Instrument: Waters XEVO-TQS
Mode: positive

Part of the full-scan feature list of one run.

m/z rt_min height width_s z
628.251 4.53 7.7e6 41 -
540.686 4.53 7.5e6 60 -
628.635 4.59 1.2e7 63 -
584.085 4.59 1.0e7 225 -
623.259 4.64 7.6e6 35 -
540.814 4.64 7.5e6 22 -
540.110 4.69 8.9e6 133 -
496.198 4.69 8.3e6 79 -
752.426 4.69 7.4e6 13 -
474.050 4.69 7.1e6 25 -
583.829 4.75 6.9e6 28 -
561.937 4.75 6.6e6 28 -
652.062 4.80 8.3e6 22 -
516.618 4.80 7.4e6 47 -
608.216 4.80 7.1e6 79 -
606.488 4.85 8.8e6 63 -
528.332 4.85 7.8e6 19 -
608.024 4.85 7.5e6 32 -
608.152 4.85 7.4e6 22 -
516.170 4.85 7.2e6 47 -
583.957 4.90 8.9e6 73 -
516.234 4.90 8.3e6 123 -
584.725 4.90 8.2e6 108 -
666.912 4.90 7.6e6 25 -
798.703 4.96 8.5e6 70 -
564.306 4.96 7.9e6 278 -
623.002 4.96 7.8e6 28 -
798.767 4.96 7.4e6 57 -
540.814 4.96 7.0e6 22 -
496.134 4.96 6.7e6 25 -
711.270 5.01 8.4e6 95 -
667.104 5.06 7.1e6 16 -
579.092 5.06 6.9e6 25 -
518.218 5.11 8.3e6 275 -
518.090 5.17 8.3e6 117 -
516.554 5.17 7.5e6 54 -
584.789 5.17 7.4e6 54 -
563.858 5.17 7.0e6 35 -
754.666 5.22 7.7e6 60 -
496.198 5.27 7.7e6 16 -
